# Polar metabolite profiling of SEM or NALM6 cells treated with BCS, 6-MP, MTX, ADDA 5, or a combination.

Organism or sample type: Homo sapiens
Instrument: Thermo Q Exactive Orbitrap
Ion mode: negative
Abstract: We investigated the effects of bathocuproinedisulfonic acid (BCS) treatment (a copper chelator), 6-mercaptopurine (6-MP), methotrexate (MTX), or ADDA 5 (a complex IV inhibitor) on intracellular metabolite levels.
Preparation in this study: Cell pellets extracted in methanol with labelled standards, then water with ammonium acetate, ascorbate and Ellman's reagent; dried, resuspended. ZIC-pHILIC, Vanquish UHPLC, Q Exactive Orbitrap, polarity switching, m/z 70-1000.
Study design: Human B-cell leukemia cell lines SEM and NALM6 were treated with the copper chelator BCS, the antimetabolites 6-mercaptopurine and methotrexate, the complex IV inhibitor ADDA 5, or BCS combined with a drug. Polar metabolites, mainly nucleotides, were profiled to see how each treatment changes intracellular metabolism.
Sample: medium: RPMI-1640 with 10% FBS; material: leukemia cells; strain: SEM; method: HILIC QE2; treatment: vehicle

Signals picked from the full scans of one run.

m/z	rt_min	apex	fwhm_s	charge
215.988	4.61	2.5e6	10	-
259.978	4.62	2.8e8	84	-
207.983	4.65	2.3e6	38	-
258.093	4.67	8.4e6	33	-
257.867	4.68	3.4e6	7	-
129.021	4.68	2.3e6	16	-
153.994	4.70	7.7e6	6	-
260.987	4.80	2.5e7	91	-
396.970	4.80	1.3e7	11	-
258.998	4.80	2.6e6	6	-
140.983	4.82	1.5e7	6	-
153.994	4.85	1.0e7	6	-
174.985	4.85	5.7e6	67	-
178.993	4.85	3.0e6	6	-
307.003	4.87	5.0e6	20	-
394.759	4.87	4.2e6	7	-
790.941	4.87	1.9e8	9	1
257.970	4.87	1.9e7	62	-
230.982	4.87	1.1e7	10	-
87.885	4.87	8.0e6	6	-
138.993	4.87	3.1e6	23	-
206.991	4.87	2.7e6	43	-
87.996	4.87	2.5e6	7	-
262.983	4.87	2.5e6	10	-
258.026	4.90	2.4e6	10	-
167.006	4.90	2.4e6	12	-
106.997	4.94	4.0e6	4	-
154.997	4.94	2.3e6	13	-
475.002	4.99	5.4e6	6	-
364.991	4.99	4.5e6	4	-
321.985	4.99	4.2e6	4	-
277.996	4.99	3.7e6	5	-
193.008	5.02	1.1e7	100	-
794.939	5.02	9.6e6	17	-
154.964	5.02	8.5e6	20	-
87.884	5.02	6.0e6	14	-
258.095	5.02	5.6e6	9	-
94.996	5.02	4.4e6	14	-
241.975	5.02	2.8e6	9	-
228.997	5.02	2.8e6	16	-
